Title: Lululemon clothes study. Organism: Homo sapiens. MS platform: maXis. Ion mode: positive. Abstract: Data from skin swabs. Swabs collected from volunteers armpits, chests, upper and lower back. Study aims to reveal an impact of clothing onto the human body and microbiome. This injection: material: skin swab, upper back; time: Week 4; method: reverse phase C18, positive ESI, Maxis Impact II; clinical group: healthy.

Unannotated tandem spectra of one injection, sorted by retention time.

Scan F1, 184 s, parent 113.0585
113.0594:1000
112.8086:222
113.0901:207
113.2426:163

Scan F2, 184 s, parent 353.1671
353.1697:1000
335.1586:831
121.0395:413
351.1802:323
310.0868:274
336.1572:264
207.1346:234
298.0168:199
351.2072:189
123.0837:184
185.1162:184
294.1823:184
335.2224:184
190.1161:174
193.0406:174
174.1423:169
109.0542:164
175.1476:164

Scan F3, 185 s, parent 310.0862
310.0908:1000
291.0918:472
123.0748:370
205.0864:370
293.0713:370
225.0795:361
121.0418:352
206.0896:342
155.1089:315
189.0767:315
168.0727:306
170.0796:306
201.1197:306
263.0914:306
265.1737:306
134.0692:296
175.1132:296
257.1443:296

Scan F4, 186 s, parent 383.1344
249.1419:1000
381.1918:667
248.1367:539
381.1459:282
211.0921:277
365.1948:277
310.0952:226
225.0018:190
249.2478:190
114.9656:185
237.0203:185
193.1180:179
242.0597:174
213.1302:169
247.1332:169
250.1495:169
88.0789:164
127.0747:164

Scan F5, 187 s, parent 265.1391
265.1411:1000
209.1181:174
197.1182:95
249.1461:78
114.0621:59
192.1534:53
249.0939:51
185.0620:50
97.0312:48
236.1077:48
250.1164:48
207.1016:47
214.0937:47
129.0511:45
123.0815:43
139.1151:43
162.0908:43
167.0932:42

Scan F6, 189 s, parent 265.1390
265.1416:1000
209.1163:215
249.1494:116
249.1179:79
167.1062:62
207.1376:54
185.1127:49
207.0998:43
235.1006:43
143.0889:41
189.1303:40
247.0800:37
139.1195:36
145.0634:34
212.9904:33
217.0876:33
97.0389:32
107.0474:31

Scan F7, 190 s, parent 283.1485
283.1483:1000
157.0643:260
131.0837:255
205.0472:224
205.1185:224
265.1118:212
267.1363:212
99.0420:194
265.1378:194
119.0865:188
133.1001:188
149.0990:188
199.0884:188
245.1178:188
141.0287:182
205.1898:182
211.1315:182
125.0799:176

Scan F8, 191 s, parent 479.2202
107.0494:1000
281.1500:583
299.1638:570
187.1121:437
331.1432:437
385.1630:354
381.1766:304
269.0972:285
255.0982:279
282.1633:279
191.1058:272
477.2596:266
129.0533:260
137.0619:260
271.1414:260
135.0742:253
149.0919:247
191.0721:247

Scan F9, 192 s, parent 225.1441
225.1460:1000
207.1461:417
209.1185:228
93.0688:217
216.0916:211
165.1298:200
197.1547:194
204.0793:189
191.1005:183
149.0921:178
179.1100:178
198.1486:178
127.1130:172
154.0890:172
109.0979:161
207.0974:161
125.1025:150
163.1143:150

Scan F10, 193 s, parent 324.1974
113.0585:1000
307.1798:970
99.0425:492
133.0820:492
143.1035:477
197.1072:477
311.1504:477
314.6696:477
121.0398:462
166.1293:462
245.1121:448
101.0583:433
164.0312:433
305.0959:433
322.1998:433
167.0315:418
265.1157:418
289.1455:418

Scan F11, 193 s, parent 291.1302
291.1316:1000
269.1094:267
149.0946:247
270.1296:240
151.0340:233
120.0821:213
258.0333:207
121.0421:200
159.0753:200
159.0452:193
282.0479:193
230.0487:187
238.1442:187
99.0802:180
151.0739:180
249.1476:180
153.0057:173
135.1207:167

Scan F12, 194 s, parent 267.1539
267.1573:1000
249.1465:243
258.0873:215
107.0499:194
209.1172:181
265.0723:160
159.0778:146
141.0220:135
164.0109:132
207.1147:132
249.1230:128
93.0708:115
131.0042:115
125.0447:108
121.0662:104
208.1392:104
265.1418:104
127.0749:101

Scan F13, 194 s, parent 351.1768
289.0754:1000
167.0677:811
107.0855:742
267.0832:690
159.0000:673
333.1779:673
216.1093:656
139.0513:638
335.2155:638
349.1919:621
258.0860:604
216.1532:587
239.0301:587
93.0727:552
317.1871:552
340.9975:535
121.0388:518
189.1181:500

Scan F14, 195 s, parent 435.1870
435.1925:1000
107.0481:207
139.0522:180
181.0490:139
140.0540:106
233.0793:88
420.0703:78
187.0860:76
385.2480:76
255.1463:74
267.0421:74
323.1443:74
418.1826:74
221.0348:72
334.6687:70
109.1125:65
183.0467:65
307.0889:65

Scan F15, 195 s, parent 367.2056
367.2081:1000
365.1940:172
351.1816:136
349.1998:100
174.1048:96
262.0539:94
289.1591:91
349.1561:87
141.0905:81
237.0881:77
215.0245:74
217.1087:74
161.0961:72
298.1821:72
229.1222:70
156.0730:68
158.9924:68
203.1075:68

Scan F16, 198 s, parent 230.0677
105.0319:1000
230.0704:747
149.0609:391
163.0305:341
160.9946:326
212.1123:275
198.0786:268
189.1016:261
155.0199:246
215.0220:232
216.0214:232
201.0776:217
212.1344:217
181.0350:210
208.0586:210
225.0648:210
212.0764:203
213.0549:203

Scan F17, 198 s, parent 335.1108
176.0555:1000
320.1036:962
333.1657:788
300.1628:769
242.0414:750
298.1545:750
137.0613:731
161.9794:731
285.0661:731
105.0754:673
265.1351:673
154.0667:654
229.1946:654
230.0697:654
333.1257:654
93.0707:635
267.0550:635
244.0719:615

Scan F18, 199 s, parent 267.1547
267.1563:1000
249.1469:305
249.1113:301
98.0601:154
223.0678:146
129.0582:142
250.1118:138
151.1027:134
169.1023:134
109.0669:130
260.0785:130
218.0813:122
252.8360:122
130.9952:118
149.0121:114
185.1186:114
191.1058:114
215.1429:114

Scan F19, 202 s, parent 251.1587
251.1613:1000
241.2118:95
175.1125:82
242.0848:77
233.0699:75
131.0065:73
192.1895:73
119.0825:69
193.1183:69
174.0767:67
239.0732:67
97.0686:65
221.0111:65
235.1307:65
157.0997:60
177.0319:60
248.0172:58
211.0952:56

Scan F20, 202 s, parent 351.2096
351.2141:1000
332.2236:87
335.1811:62
167.0670:61
333.2093:61
349.1610:61
333.1667:53
85.1012:49
331.1876:49
169.0607:46
263.1350:46
324.2514:45
349.1953:45
250.1009:44
181.0556:42
222.1109:42
216.1414:41
153.0870:40

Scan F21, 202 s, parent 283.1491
233.0851:1000
266.1593:1000
187.1090:949
139.0729:924
137.0652:872
183.0952:872
151.1172:847
176.0740:821
224.1367:821
259.1188:821
161.1087:795
274.1309:795
264.2101:770
141.0881:744
205.0306:744
247.1351:744
144.0461:718
263.0800:718

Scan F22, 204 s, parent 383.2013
381.2252:1000
383.2051:892
99.0446:349
325.1991:331
381.1948:301
290.0405:265
335.1756:253
304.1578:247
351.1820:235
323.1840:223
124.0291:211
221.1031:211
244.0317:211
348.1842:211
164.1181:205
241.2027:205
261.1362:205
283.0926:199

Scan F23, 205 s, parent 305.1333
305.1356:1000
100.0478:116
113.0595:116
282.1311:116
209.1658:113
110.9695:109
164.0361:109
137.0523:106
259.1409:106
171.0002:103
253.1363:100
205.1359:96
276.0727:96
119.0541:90
121.0397:90
167.0648:90
209.0714:87
255.1714:87

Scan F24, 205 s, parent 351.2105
351.2126:1000
235.0948:240
349.2111:219
293.1357:206
333.2116:102
349.1757:95
185.0592:93
233.0726:84
179.1152:79
349.2014:79
260.0907:75
225.1452:72
270.1161:72
293.1727:72
331.1128:72
306.2167:70
334.2118:70
335.1821:70

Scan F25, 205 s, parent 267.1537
267.1569:1000
174.0791:156
193.0848:148
153.0941:140
231.0492:136
249.1032:136
95.0434:128
141.0903:128
263.0732:128
243.0553:119
249.0561:119
249.1472:111
149.0093:107
251.1631:107
265.1381:107
218.1425:103
115.0788:99
205.0617:99

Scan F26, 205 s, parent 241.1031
241.1048:1000
107.0874:240
207.1339:228
231.0855:222
111.1122:215
208.0785:215
183.1353:203
189.0849:203
223.0911:203
149.0846:196
163.1141:196
192.0788:190
220.0999:184
127.0769:177
198.1512:177
125.0979:165
139.0751:152
223.1446:152

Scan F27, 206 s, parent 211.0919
211.0928:1000
149.0583:463
105.0324:340
192.0869:272
107.0853:265
193.1263:259
184.0742:252
190.0554:231
109.0644:224
156.9820:224
188.0893:224
82.9597:218
175.0551:218
177.1027:218
153.1285:211
193.0929:197
156.0577:170
194.1098:170

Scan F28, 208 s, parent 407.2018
407.2030:1000
405.1858:401
207.1432:352
193.0849:252
232.0918:203
389.1961:203
361.2884:183
356.2790:178
95.0620:168
105.0284:168
211.1117:163
390.1985:163
145.0876:158
181.0530:158
188.1005:158
240.0625:158
248.1676:158
223.1359:153

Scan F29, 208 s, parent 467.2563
467.2610:1000
449.2490:329
265.1375:253
465.2489:204
137.0954:169
229.0769:169
262.1214:164
207.0544:156
321.1781:151
407.3112:151
238.0733:147
249.1543:147
352.1778:142
151.0363:138
234.1778:138
283.1860:138
318.2405:138
409.1783:138

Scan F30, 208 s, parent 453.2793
453.2818:1000
451.2324:389
451.2679:252
232.7780:154
165.0479:140
331.1077:133
255.1366:123
317.7078:123
226.7619:116
301.1950:116
362.1747:116
374.2036:116
385.2361:116
435.2647:113
450.2590:113
237.1003:109
135.0419:102
324.0755:102

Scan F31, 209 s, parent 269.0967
97.0627:1000
162.0808:907
114.0920:884
233.1125:884
252.2313:861
238.0673:838
162.1011:791
238.0028:791
250.1356:744
99.0445:721
98.9793:698
149.1067:698
189.0003:698
193.1238:698
252.1301:698
191.1418:675
203.0820:675
177.0929:651

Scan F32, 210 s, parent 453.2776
451.2676:1000
451.2368:715
247.1305:351
109.0647:291
433.2420:278
191.1364:252
239.1668:232
366.1425:232
193.1653:225
327.1879:225
93.0708:218
269.1322:218
353.1849:218
140.0398:212
242.0445:212
129.0943:205
360.0822:205
363.0813:205

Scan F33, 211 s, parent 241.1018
241.1030:1000
184.0206:388
225.1199:302
231.0525:237
191.1060:230
200.1552:223
225.1455:216
219.0968:209
133.0981:201
234.1047:201
220.0943:194
228.1165:194
95.0854:180
223.0765:180
171.1072:173
187.0750:173
230.1241:166
216.0711:158

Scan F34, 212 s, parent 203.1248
203.1271:1000
185.1204:236
121.1032:177
186.9360:160
93.0688:152
184.0934:148
143.0748:143
187.1387:135
193.1014:135
158.1221:131
173.1083:131
139.1050:127
97.0626:122
168.0521:122
97.1008:118
99.0781:118
136.0806:93
140.1104:93

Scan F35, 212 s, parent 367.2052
367.2091:1000
251.1335:326
211.1376:321
365.1950:260
365.1394:238
349.1931:232
187.1512:215
287.1642:215
356.1849:210
177.0874:193
357.1025:193
266.1508:188
359.1150:188
110.0672:182
129.9531:182
187.1103:182
263.1651:182
86.0960:177

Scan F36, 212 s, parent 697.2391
697.2474:1000
386.1064:242
353.2256:237
373.1602:222
184.0744:217
393.1776:198
695.2370:198
359.1527:193
443.6865:193
695.3558:193
181.0340:188
351.0619:188
215.0885:184
367.2289:184
621.7379:184
297.1647:179
409.2153:174
684.4819:174

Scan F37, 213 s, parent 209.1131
209.1146:1000
153.0924:155
137.0944:110
83.0468:90
153.0424:83
192.0788:80
121.0988:78
127.0723:78
107.0853:75
135.1158:73
149.0668:73
99.0820:68
152.0708:68
169.1174:68
133.1076:65
173.1265:65
81.0679:60
196.0766:60

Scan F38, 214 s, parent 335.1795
335.1820:1000
333.1467:396
223.1118:369
224.0379:360
155.1064:342
238.1437:306
167.0725:297
233.1091:297
333.1992:297
103.0357:288
135.0672:279
214.1081:279
109.1020:270
119.0866:261
157.1194:261
235.0927:261
107.0853:252
187.1102:252

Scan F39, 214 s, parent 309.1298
309.1309:1000
245.0493:411
265.1032:233
247.0880:212
275.1964:191
248.0889:182
251.1598:178
292.2218:178
291.1363:174
307.1861:174
161.0452:169
245.0089:165
222.1224:161
293.1936:157
160.1266:153
155.0940:148
159.1177:148
293.0934:148

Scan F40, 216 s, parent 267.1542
267.1556:1000
113.0584:412
226.1178:361
164.0696:302
260.0880:294
251.0846:286
123.0419:260
256.1016:260
168.1092:252
247.1024:252
247.0805:244
95.0854:235
148.1236:235
160.0061:235
233.1552:227
248.1052:219
167.1089:202
222.1733:202

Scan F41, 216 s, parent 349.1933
349.1983:1000
347.1937:220
327.1736:148
192.0654:128
230.0699:125
113.0648:118
166.0858:118
330.1666:118
169.0867:115
313.1685:115
167.0728:111
340.1707:108
203.1275:105
221.1149:105
314.1807:105
107.0505:102
139.0495:102
193.1571:102

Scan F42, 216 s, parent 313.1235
313.1269:1000
296.1395:316
253.1210:247
295.1569:232
311.1505:232
212.0998:221
257.1416:216
149.0645:195
161.1341:189
303.1513:189
131.0476:184
201.0467:179
275.1952:179
121.0640:174
254.1136:174
259.1085:174
283.0958:174
293.2134:168

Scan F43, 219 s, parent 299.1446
299.1455:1000
281.1522:406
129.0534:239
232.0735:239
197.0594:226
282.1578:213
227.1637:206
242.1279:206
171.1122:200
241.0939:200
279.1386:200
184.8669:194
85.0753:187
107.0400:187
211.0698:187
187.0803:181
196.0850:181
201.0350:181

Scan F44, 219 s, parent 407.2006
407.2039:1000
391.1884:316
251.1250:309
203.0959:225
405.1881:178
294.1513:144
405.2305:137
363.1626:128
398.4492:125
288.0862:116
391.1561:109
392.1885:109
213.1011:106
371.1240:106
123.0438:103
227.1307:103
288.1504:103
373.1794:103

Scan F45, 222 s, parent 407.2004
407.2040:1000
251.1267:484
293.1300:153
249.1066:132
390.2320:124
252.1301:113
102.0658:111
405.2250:111
405.2642:111
291.1554:108
405.1924:108
235.0991:100
143.1059:95
275.1356:95
390.1983:95
136.1225:92
226.0877:92
237.0390:89

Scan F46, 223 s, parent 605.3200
605.3270:1000
395.2074:219
305.1625:202
352.2503:185
301.1630:181
283.1731:168
431.2338:164
553.2075:164
125.0582:156
261.1449:156
207.1551:147
451.2534:147
249.1479:143
542.6074:143
172.1720:139
181.0505:139
306.1548:139
411.1513:139

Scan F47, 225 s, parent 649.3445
649.3537:1000
349.1869:162
331.1664:129
233.1680:123
205.1216:105
379.1749:105
491.2985:103
479.2196:88
569.2620:88
540.2118:84
605.8577:84
143.1109:82
411.2725:82
461.7631:82
188.1364:78
391.2128:78
392.1035:76
563.2389:76

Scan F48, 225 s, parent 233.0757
233.0789:1000
197.1147:309
215.1251:256
123.0795:206
220.1123:179
159.0001:175
214.1088:175
216.1368:157
105.0715:144
162.1013:139
183.0981:135
190.9769:130
205.0394:130
151.0722:121
181.0157:112
221.0499:112
147.1123:108
155.1069:108

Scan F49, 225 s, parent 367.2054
195.1008:1000
365.1950:353
192.0545:338
225.1070:287
351.1808:279
186.0770:265
171.0997:257
200.0879:257
93.0700:250
167.1071:250
357.0733:250
183.0900:235
247.1965:235
267.1622:235
123.0409:228
167.0678:228
331.1808:228
332.1964:228

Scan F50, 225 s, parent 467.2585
465.2484:1000
245.1382:595
156.0794:413
447.2690:413
352.2540:405
178.0644:389
237.1109:389
99.0446:357
139.0507:357
449.2614:357
448.2633:325
301.1853:317
239.1381:309
307.1500:309
381.1717:302
368.2074:286
197.1299:278
225.1040:278

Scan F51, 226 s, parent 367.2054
367.2082:1000
365.1934:387
267.1564:221
307.1862:204
213.1074:192
365.2223:192
183.1250:171
175.1004:167
235.9765:167
208.1048:162
109.0606:158
203.0889:158
209.1202:154
278.2349:154
308.2052:154
223.1332:150
192.1703:146
347.1890:142

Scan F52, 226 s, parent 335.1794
335.1825:1000
125.0982:207
151.0439:188
150.9656:143
167.0729:139
215.0568:139
254.0883:139
307.1677:135
91.0531:132
187.1134:132
209.0389:132
273.1000:128
175.0741:124
149.0412:120
173.1427:117
208.1105:117
187.0235:113
218.9968:113

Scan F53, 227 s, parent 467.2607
467.2652:1000
465.2577:640
267.1176:346
291.1948:298
409.2099:245
225.0704:240
233.1005:216
448.2041:192
449.2564:188
182.0916:183
245.1606:183
245.1338:168
267.0911:168
325.1518:168
408.2529:168
211.1291:163
110.0761:159
225.1099:159

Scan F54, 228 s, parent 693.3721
693.3769:1000
691.3617:203
375.2177:184
352.2237:174
351.2170:151
193.0961:138
381.1197:138
349.1886:134
422.2118:131
586.1141:128
691.2151:128
465.1322:121
561.2998:121
454.5416:118
586.5192:118
249.0596:115
290.1386:115
382.1857:115

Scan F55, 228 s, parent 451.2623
451.2645:1000
449.2515:550
431.2245:264
265.0993:214
449.2180:208
209.0803:199
335.1861:189
235.1205:165
227.1266:155
347.2035:143
107.0876:127
265.1481:121
155.0720:118
302.0876:118
256.0951:115
183.1018:112
245.1414:112
234.1078:109

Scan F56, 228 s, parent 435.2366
435.2362:1000
389.2048:318
161.0986:303
261.1681:273
237.1035:242
349.1991:212
127.0726:202
433.2239:202
108.0811:187
137.0605:187
217.1423:187
405.1080:187
143.0893:182
341.1629:182
181.0514:167
281.1188:167
176.1031:162
233.1034:162

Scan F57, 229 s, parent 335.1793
335.1841:1000
99.0444:140
186.0630:140
176.0739:109
317.1705:109
110.0735:106
223.0755:106
147.1361:99
242.1001:96
333.1538:96
101.0583:93
250.0629:93
282.1313:93
319.1790:93
177.0556:90
191.1059:87
269.1385:87
145.1020:84

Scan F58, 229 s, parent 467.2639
465.2526:1000
446.1314:609
447.2601:594
381.1777:536
171.1227:522
306.1681:522
450.2802:522
139.0495:507
173.1529:507
185.0756:493
304.1434:493
81.0716:478
133.0865:478
143.1209:478
205.0789:478
140.0539:449
240.0964:449
335.1924:449

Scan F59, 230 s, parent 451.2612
451.2643:1000
449.2494:800
449.2128:364
213.1095:352
433.2245:303
433.2593:303
125.0943:297
431.2190:273
393.2312:249
246.1452:236
432.2442:236
245.1337:230
209.1919:224
157.1221:218
247.0677:218
303.1476:218
228.1405:212
241.0694:212

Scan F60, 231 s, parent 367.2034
365.1883:1000
331.1891:512
365.1323:476
293.1155:441
290.2131:428
287.0632:417
106.0719:393
195.1059:393
218.1133:393
121.0639:381
183.1005:381
193.1486:381
235.1815:381
137.0605:369
161.1339:369
209.0335:369
225.0869:369
365.2363:369

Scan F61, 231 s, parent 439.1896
437.2809:1000
439.1939:922
437.2273:329
184.0756:258
245.1481:258
121.0376:245
296.1531:239
217.1337:232
349.1170:226
266.1542:219
419.2678:206
149.0215:200
313.0114:200
367.1375:200
436.2806:200
167.1036:194
225.0827:194
239.0633:194

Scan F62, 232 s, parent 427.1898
225.1084:1000
427.1938:840
425.2126:556
226.1109:233
151.1099:179
425.2715:130
209.0787:107
99.0426:99
209.1124:97
205.1248:87
114.0452:81
343.2076:73
109.0585:71
173.0824:71
208.1708:69
327.1231:69
105.0653:67
131.0521:67

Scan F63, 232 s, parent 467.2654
467.2711:1000
465.2508:256
211.1307:167
449.2556:153
465.2075:145
409.2146:131
179.0755:125
267.1548:114
450.2650:114
125.0949:111
249.1068:111
283.1795:111
464.2780:109
138.0883:106
265.1427:106
166.0666:103
81.0699:100
139.0488:100

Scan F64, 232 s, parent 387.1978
247.0742:1000
357.1171:944
217.0853:833
351.1146:833
167.0720:815
288.8680:778
385.1794:778
299.9214:759
349.2327:722
319.0954:704
352.1847:704
286.1295:685
233.1552:667
213.1116:648
123.0794:629
225.1038:629
263.1028:629
305.1170:629

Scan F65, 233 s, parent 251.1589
251.1617:1000
167.1063:91
169.0090:81
168.0679:74
105.0734:70
110.0695:68
169.0892:66
233.1503:62
193.1266:60
131.0658:56
187.1433:56
130.9997:54
169.1229:54
203.1530:52
235.1481:50
95.0835:48
245.0406:45
125.0959:43

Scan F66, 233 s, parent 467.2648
467.2714:1000
465.2469:375
139.0490:291
351.1781:279
121.0399:255
259.0869:227
267.1542:219
449.2568:211
225.1094:203
447.2406:191
239.1225:183
156.0755:175
252.1587:163
139.1082:151
353.6680:151
264.2087:143
265.1413:143
306.2207:143

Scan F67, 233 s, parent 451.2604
251.1627:1000
449.2501:500
449.2160:317
431.1507:180
377.1917:166
433.2604:162
225.1127:158
406.3086:158
407.2233:158
215.1297:155
304.1056:144
349.1266:144
431.2322:137
336.1825:133
393.2225:130
186.1312:126
220.1387:126
246.0985:126

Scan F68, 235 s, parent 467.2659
465.2463:1000
467.2671:957
249.1066:543
251.1619:474
183.1032:396
307.1447:379
269.0798:354
191.0674:310
209.1152:310
212.1286:302
221.1176:302
395.2085:302
251.1264:293
257.0648:293
269.1353:293
294.1414:293
308.1367:293
331.6516:293

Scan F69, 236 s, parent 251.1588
251.1608:1000
133.0568:151
176.1097:147
119.0847:127
165.0966:123
207.0688:123
127.0749:115
191.1061:115
187.9204:111
223.0468:111
217.1439:103
232.0755:99
233.1460:99
234.1566:95
136.1133:87
198.9344:87
232.1527:87
235.1694:87

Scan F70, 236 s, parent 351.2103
351.2144:1000
349.1973:662
233.1156:227
141.0937:169
204.1106:151
270.0903:151
320.0908:151
340.1742:151
183.1033:147
275.1540:147
127.0771:142
175.0740:142
190.0915:142
349.1284:138
132.1006:133
157.0697:133
209.1229:133
247.1342:133

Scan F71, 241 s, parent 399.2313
397.2262:1000
200.0419:680
192.0581:564
282.0655:551
209.1375:500
221.0322:487
99.0470:475
123.1104:475
153.0945:462
107.0897:449
149.0874:449
277.1797:449
184.0694:436
203.0169:436
285.1638:436
379.7179:436
381.2251:436
175.1506:410

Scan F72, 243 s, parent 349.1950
349.1977:1000
235.1256:54
333.1147:54
347.2240:54
107.0854:51
251.1338:50
249.0638:47
223.1210:46
240.1365:46
287.0868:46
292.1977:46
93.0640:44
117.0656:44
318.6812:44
105.0672:43
276.1093:43
295.1771:43
331.1802:43

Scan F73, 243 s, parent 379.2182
379.2212:1000
139.0498:361
329.6634:160
251.1348:145
269.1073:145
267.1298:138
281.0753:134
231.1069:126
361.2028:126
115.0383:123
199.1056:123
273.0963:123
179.1233:119
281.1380:119
294.0969:119
166.8230:115
169.0761:115
363.2129:115

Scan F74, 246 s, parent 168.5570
105.0331:1000
166.0576:327
157.0523:282
99.0426:273
123.0794:264
106.0350:255
115.0042:227
112.9885:200
